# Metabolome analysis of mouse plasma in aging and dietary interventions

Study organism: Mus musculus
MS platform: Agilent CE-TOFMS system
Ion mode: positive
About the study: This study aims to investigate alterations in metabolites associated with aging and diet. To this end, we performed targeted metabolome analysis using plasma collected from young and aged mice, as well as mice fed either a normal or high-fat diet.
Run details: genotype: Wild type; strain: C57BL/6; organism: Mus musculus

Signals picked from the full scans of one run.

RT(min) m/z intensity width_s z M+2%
19.23 66.601 4.7e3 7 - -
19.23 161.059 3.1e3 119 - -
19.23 67.276 2.7e3 6 - -
19.25 107.072 3.6e3 10 - -
19.26 66.019 8.5e3 6 - -
19.28 129.029 7.3e3 7 - -
19.28 64.020 2.8e3 10 - -
19.28 267.228 2.3e3 11 - -
19.31 87.077 2.5e3 5 - -
19.33 297.239 2.8e3 9 1 -
19.35 158.089 3.4e3 466 - -
19.36 153.031 7.3e3 5 - -
19.36 135.028 3.8e3 45 - -
19.38 162.991 4.8e3 20 - -
19.39 107.069 3.4e3 5 - -
19.42 153.035 7.1e3 21 - -
19.42 116.991 5.6e3 5 - -
19.42 67.026 3.4e3 9 - -
19.42 67.219 2.8e3 3 - -
19.42 219.096 2.2e3 4 - -
19.44 165.015 2.7e3 11 - -
19.44 164.985 2.3e3 11 - -
19.45 219.061 3.9e3 7 - -
19.48 135.024 3.6e3 7 - -
19.48 68.072 2.4e3 5 - -
19.49 107.073 3.9e3 13 - -
19.51 425.213 6.7e3 15 - -
19.51 66.446 5.6e3 5 - -
19.52 66.230 8.1e3 7 - -
19.52 87.082 2.6e3 19 - -
19.53 377.323 2.9e3 8 - -
19.53 457.346 2.8e3 7 - -
19.54 147.046 5.0e3 19 - -
19.55 66.780 3.8e3 6 - -
19.55 161.054 3.2e3 5 - -
19.56 164.985 2.4e3 11 - -
19.56 64.914 2.2e3 7 - -
19.57 162.991 3.9e3 13 - -
19.58 66.371 6.3e3 8 - -
19.58 101.013 2.4e3 12 - -
19.59 116.996 5.5e3 9 - -
19.59 135.028 3.2e3 15 - -
19.61 165.015 2.5e3 11 - -
19.63 129.033 7.9e3 12 - -
19.63 93.050 3.8e3 15 - -
19.64 67.437 2.6e3 5 - -
19.65 51.106 2.4e3 8 - -
19.67 68.023 4.0e3 12 - -
19.67 97.203 2.3e3 8 - -
19.68 66.776 3.7e3 6 - -
19.69 425.220 6.8e3 15 - -
19.72 66.230 8.3e3 5 - -
19.74 107.073 3.4e3 3 - -
19.75 68.020 4.4e3 15 - -
19.76 66.019 8.8e3 7 - -
19.76 129.029 8.1e3 11 - -
19.77 66.926 3.3e3 5 - -
19.78 116.986 5.1e3 7 - -
19.78 93.051 4.1e3 23 - -
19.78 135.024 3.6e3 4 - -
19.79 66.479 5.3e3 5 - -
19.81 297.239 2.7e3 24 1 -
19.82 67.162 3.2e3 5 - -
19.84 129.033 8.0e3 11 - -
19.84 107.073 3.4e3 8 - -
19.84 51.106 2.3e3 16 - -
19.85 425.213 6.4e3 8 - -
19.85 66.794 3.6e3 5 - -
19.85 64.980 2.7e3 8 - -
19.86 66.700 4.2e3 7 - -
19.89 135.024 4.1e3 7 - -
19.89 164.985 2.6e3 53 - -
19.91 153.033 7.2e3 14 - -
19.91 84.961 2.9e3 50 - -
19.91 101.009 2.8e3 58 - -
19.91 165.014 2.6e3 53 - -
19.92 66.024 8.7e3 3 - -
19.92 297.245 2.4e3 4 - -
19.92 137.032 2.4e3 63 - -
19.93 425.213 6.4e3 3 - -
19.93 66.771 4.0e3 7 - -
19.94 67.351 2.4e3 3 - -
19.95 67.389 2.4e3 8 - -
19.97 67.200 3.1e3 10 - -
19.98 66.356 6.3e3 5 - -
19.98 84.077 2.2e3 129 - -
19.99 97.212 3.7e3 5 - -
20.01 107.069 3.7e3 8 - -
20.01 83.150 2.8e3 21 - -
20.03 66.564 4.7e3 7 - -
20.03 161.059 3.4e3 140 - -
20.03 64.975 2.8e3 13 - -
20.03 67.361 2.5e3 8 - -
20.03 67.645 2.2e3 11 - -
20.05 68.067 2.7e3 6 - -
20.07 68.997 5.7e3 67 - -
20.07 93.053 3.7e3 3 - -
20.07 64.951 2.3e3 3 - -
20.07 67.436 2.2e3 5 - -
20.08 116.986 4.7e3 9 - -
20.11 97.173 3.7e3 7 - -
20.12 152.047 3.3e3 1144 - -
20.13 84.962 3.3e3 22 - -
20.15 129.033 7.7e3 21 - -
20.15 107.069 3.5e3 5 - -
20.15 267.228 2.3e3 20 - -
20.16 66.964 3.2e3 7 - -
20.17 66.024 8.8e3 10 - -
20.18 425.219 6.6e3 21 - -
20.18 97.170 3.6e3 3 - -
20.21 385.298 2.3e3 5 - -
20.26 66.296 6.9e3 7 - -
20.26 67.247 2.9e3 3 - -
20.26 297.245 2.7e3 9 - -
20.26 64.840 2.2e3 5 - -
20.27 66.917 3.2e3 5 - -
20.27 67.493 2.3e3 5 - -
20.28 67.465 2.2e3 5 - -
20.32 162.991 4.2e3 12 - -
20.32 93.050 3.9e3 15 - -
20.35 67.560 2.2e3 5 - -
20.36 51.106 2.4e3 69 - -
20.38 66.254 7.9e3 7 - -
20.38 413.323 3.9e3 411 - -
20.39 153.035 7.1e3 20 - -
20.39 66.780 3.9e3 5 - -
20.39 67.456 2.2e3 5 - -
20.42 153.031 7.0e3 11 - -
20.42 116.996 4.7e3 19 - -
20.42 64.923 2.2e3 5 - -
20.45 107.069 3.9e3 9 - -
20.47 68.072 2.8e3 5 - -
20.48 129.029 7.8e3 10 - -
20.49 425.219 6.4e3 13 1 -
20.49 97.172 3.8e3 30 - -
20.51 182.033 3.3e3 10 - -
20.52 197.229 2.7e3 197 - -
20.52 67.304 2.6e3 6 - -
20.53 83.149 2.7e3 23 - -
20.53 67.616 2.2e3 7 - -
20.54 87.081 3.0e3 51 - -
20.55 67.488 2.3e3 7 - -
20.56 153.035 6.6e3 12 - -
20.56 276.121 4.3e3 7 - -
20.56 66.964 3.2e3 5 - -
20.57 66.324 6.6e3 9 - -
20.58 429.320 2.2e3 154 - -
20.59 129.033 8.0e3 8 - -
20.59 68.996 5.5e3 17 - -
20.61 67.328 2.7e3 5 - -
20.62 67.560 2.2e3 6 - -
20.63 147.046 4.4e3 6 - -
20.63 67.399 2.4e3 11 - -
20.64 66.362 6.4e3 5 - -
20.64 107.073 3.4e3 5 - -
20.65 66.606 4.6e3 5 - -
20.65 68.022 4.1e3 7 - -
20.66 297.245 2.5e3 16 - -
20.67 165.008 2.6e3 5 - -
20.67 68.071 2.5e3 3 - -
20.68 66.832 3.6e3 4 - -
20.68 107.069 3.3e3 5 - -
20.68 87.081 2.4e3 9 - -
20.69 129.029 7.9e3 6 - -
20.69 153.031 7.5e3 20 - -
20.69 164.985 2.2e3 17 - -
20.71 425.212 6.4e3 5 - -
20.71 162.995 3.8e3 6 - -
20.72 64.942 2.4e3 5 - -
20.73 67.026 3.2e3 8 - -
20.74 66.465 5.4e3 5 - -
20.75 69.000 5.3e3 8 - -
20.75 66.615 4.3e3 6 - -
20.77 267.228 2.6e3 26 - -
20.77 137.032 2.3e3 21 - -
20.77 68.076 2.2e3 4 - -
20.78 66.559 4.9e3 6 - -
20.78 67.242 2.7e3 3 - -
20.81 129.029 7.8e3 5 - -
20.81 68.021 3.9e3 6 - -
20.81 107.073 3.8e3 17 - -
20.84 297.245 2.6e3 8 - -
20.85 116.996 5.0e3 17 - -
20.85 66.822 3.5e3 6 - -
20.86 67.266 2.6e3 3 - -
20.87 67.238 2.9e3 5 - -
20.88 425.219 7.0e3 24 - -
20.88 182.033 3.1e3 6 - -
20.89 97.171 5.6e3 162 - -
20.91 83.149 2.8e3 11 - -
20.92 67.021 3.2e3 5 - -
20.92 101.013 2.4e3 7 - -
20.93 487.358 2.9e3 23 - -
20.94 162.991 4.2e3 25 - -
20.95 66.531 5.0e3 7 - -
20.97 457.353 3.4e3 251 - -
20.99 67.219 3.0e3 5 - -
20.99 385.290 2.8e3 9 - -
21.04 165.007 2.8e3 13 - -
21.05 66.493 5.2e3 9 - -
21.05 66.719 4.0e3 3 - -
21.08 66.028 8.9e3 3 - -
21.08 67.351 2.4e3 6 - -
21.08 267.234 2.3e3 13 - -
21.09 116.986 5.0e3 9 - -
21.09 66.992 3.2e3 6 - -
21.09 64.017 3.1e3 119 - -
21.12 385.298 2.2e3 13 - -
21.13 117.010 2.6e3 9 - -
21.13 64.863 2.3e3 7 - -
21.13 67.512 2.2e3 8 - -
21.14 67.026 3.2e3 12 - -
21.15 107.073 4.4e3 55 - -
21.19 66.253 7.9e3 3 - -
21.19 87.042 3.8e3 247 - -
21.21 66.846 3.6e3 9 - -
21.21 165.009 2.4e3 5 - -
21.26 66.029 8.5e3 5 - -
21.26 97.202 2.5e3 4 - -
21.27 153.035 7.4e3 25 - -
21.27 84.961 3.6e3 68 - -
21.27 64.845 2.3e3 5 - -
21.28 179.029 3.4e3 1274 - -
21.28 111.995 2.2e3 54 - -
21.31 67.266 2.8e3 7 - -
21.31 385.291 2.7e3 16 - -
21.32 429.319 2.3e3 305 - -
21.33 425.220 6.7e3 12 - -
21.34 135.023 3.2e3 7 - -
21.35 107.069 3.6e3 11 - -
21.35 197.229 2.2e3 17 - -
21.37 182.033 3.4e3 3 - -
21.38 64.886 2.3e3 8 - -
21.39 162.991 4.3e3 12 - -
21.39 297.245 2.7e3 13 - -
21.41 66.352 6.2e3 5 - -
21.42 267.228 2.5e3 19 - -
21.44 51.105 2.3e3 33 - -
21.46 153.035 7.3e3 9 - -
21.47 116.997 4.9e3 5 - -
21.47 68.021 4.2e3 17 - -
21.47 297.239 3.0e3 9 - -
21.47 83.149 2.7e3 33 - -
21.48 66.319 6.7e3 3 - -
21.48 425.213 6.6e3 5 - -
21.49 64.019 3.1e3 15 - -
21.49 101.009 2.3e3 13 - -
21.49 267.234 2.2e3 18 - -
21.49 385.298 2.2e3 17 - -
21.52 135.024 3.3e3 7 - -
21.52 487.359 3.2e3 92 - -
21.54 64.016 3.1e3 12 - -
21.54 182.038 3.0e3 11 - -
21.55 117.010 2.5e3 5 - -
21.57 68.015 3.9e3 5 - -
21.57 164.985 2.3e3 27 - -
21.58 68.997 5.6e3 57 - -
21.59 87.084 2.5e3 3 - -
21.65 66.898 3.4e3 12 - -
21.65 297.245 2.9e3 24 - -
21.66 116.996 4.7e3 7 - -
21.66 64.020 3.0e3 15 - -
21.66 385.298 2.3e3 9 - -
21.67 87.081 2.6e3 7 - -
21.68 97.203 3.8e3 7 - -
21.69 425.219 6.6e3 11 - -
21.72 66.681 4.1e3 5 - -
21.73 67.238 2.8e3 9 - -
21.73 83.150 2.6e3 24 - -
21.74 425.213 6.4e3 4 - -
21.74 116.991 5.8e3 4 - -
21.74 135.028 3.9e3 18 - -
21.74 137.032 2.5e3 71 - -
21.74 101.010 2.3e3 18 - -
21.75 267.229 2.2e3 9 - -
21.76 66.230 8.9e3 7 - -
21.77 116.996 4.6e3 5 - -
21.77 68.021 4.1e3 21 - -
21.81 66.719 4.0e3 5 - -
21.81 67.026 3.2e3 5 - -
21.81 267.234 2.2e3 21 - -
21.82 67.200 3.1e3 3 - -
21.82 64.947 2.2e3 5 - -
21.83 425.220 6.7e3 18 - -
21.83 385.291 2.5e3 23 - -
21.85 297.239 2.9e3 7 - -
21.85 67.257 2.7e3 5 - -
21.86 66.550 5.0e3 9 - -
21.87 67.418 2.4e3 4 - -
21.88 153.031 7.0e3 4 - -
21.88 385.298 2.3e3 9 - -
21.89 68.076 2.6e3 20 - -
21.91 93.051 3.9e3 97 - -
21.93 153.035 7.2e3 25 - -
21.97 165.015 2.8e3 33 - -
21.98 297.239 2.5e3 6 - -
22.01 165.063 6.9e3 35 - -
22.01 425.213 6.1e3 8 - -
22.01 164.985 2.4e3 33 - -
22.02 116.986 6.3e3 11 - -
22.02 135.028 3.6e3 21 - -
22.03 67.021 3.1e3 5 - -
22.03 267.229 2.3e3 27 - -
22.04 66.230 8.0e3 7 - -
22.04 66.917 3.1e3 5 - -
22.05 67.427 2.2e3 5 - -
22.06 93.053 3.5e3 5 - -
22.06 67.333 2.5e3 5 - -
22.07 117.006 2.7e3 7 - -
22.07 67.541 2.2e3 6 - -
22.09 64.017 2.9e3 17 - -
22.12 153.031 7.4e3 4 - -
22.12 297.239 2.8e3 7 - -
22.13 68.024 4.0e3 8 - -
22.14 93.053 3.6e3 5 - -
22.14 125.039 3.1e3 269 - -
22.15 67.247 3.0e3 4 - -
22.15 101.013 2.2e3 9 - -
22.16 129.029 8.2e3 23 - -
22.16 67.276 2.7e3 5 - -
22.17 66.024 8.6e3 4 - -
22.17 64.020 3.3e3 5 - -
22.17 197.224 2.2e3 6 - -
22.18 134.035 2.2e3 7 - -
22.21 129.033 7.5e3 5 - -
22.21 97.213 2.4e3 3 - -
22.22 66.870 3.4e3 4 - -
22.22 83.150 2.5e3 5 - -
22.24 87.082 2.8e3 21 - -
22.25 65.996 8.7e3 9 - -
22.25 425.220 6.4e3 7 - -
22.26 66.493 5.1e3 5 - -
22.26 116.996 5.0e3 4 - -
22.28 116.986 4.4e3 6 - -
22.28 107.069 4.1e3 21 - -
22.29 165.007 2.6e3 4 - -
22.31 68.023 4.0e3 7 - -
22.31 68.068 2.4e3 4 - -
22.34 129.033 7.2e3 15 - -
22.35 67.021 3.2e3 7 - -
22.36 93.050 4.0e3 45 - -
22.36 97.212 2.3e3 5 - -
22.41 107.073 3.9e3 15 - -
22.42 101.009 2.8e3 65 - -
22.43 68.020 4.3e3 12 - -
22.43 137.032 2.3e3 105 - -
22.45 182.033 3.5e3 33 - -
22.45 67.238 3.0e3 5 - -
22.45 297.245 2.7e3 6 - -
22.46 153.035 6.8e3 31 - -
22.46 66.625 4.4e3 5 - -
22.48 64.867 2.2e3 9 - -
22.49 182.038 3.3e3 5 - -
22.52 385.291 2.7e3 51 - -
22.54 66.531 5.0e3 5 - -
22.54 377.329 3.1e3 214 - -
22.55 129.029 7.7e3 7 - -
22.55 107.069 3.4e3 7 - -
22.56 267.229 2.4e3 5 - -
22.58 66.029 8.9e3 9 - -
22.59 66.658 4.4e3 5 - -
22.61 425.219 7.0e3 37 1 -
22.61 64.951 2.3e3 3 - -
22.63 116.996 5.1e3 10 - -
22.63 162.991 4.7e3 55 - -
22.63 182.033 3.2e3 19 - -
22.63 87.077 2.4e3 6 - -
22.64 66.333 6.4e3 7 - -
22.64 84.961 2.9e3 73 - -
22.66 67.512 2.2e3 6 - -
22.68 107.069 4.1e3 7 - -
22.71 66.615 4.6e3 8 - -
22.71 68.018 4.4e3 17 - -
22.71 66.884 3.4e3 7 - -
22.72 93.053 3.4e3 5 - -
22.72 64.016 2.8e3 5 - -
22.72 97.202 2.4e3 6 - -
22.76 129.029 8.6e3 13 - -
22.76 147.041 5.8e3 1009 - -
22.76 161.059 3.3e3 79 - -
22.76 83.149 2.6e3 10 - -
22.76 197.229 2.3e3 100 - -
22.78 182.038 3.0e3 21 - -
22.79 64.016 3.1e3 7 - -
22.79 267.228 2.6e3 11 - -
22.82 153.031 6.8e3 6 - -
22.82 116.996 4.6e3 11 - -
22.83 66.667 4.3e3 5 - -
22.83 162.995 4.1e3 11 - -
22.83 66.728 4.0e3 5 - -
22.85 107.073 3.8e3 23 - -
22.85 83.149 2.5e3 6 - -
22.88 297.245 2.6e3 15 - -
22.91 67.025 3.4e3 5 - -
22.91 97.212 2.4e3 8 - -
22.94 107.069 3.8e3 4 - -
22.94 67.266 2.6e3 6 - -
22.94 51.106 2.4e3 66 - -
22.96 66.446 5.6e3 5 - -
22.96 165.015 2.8e3 148 - -
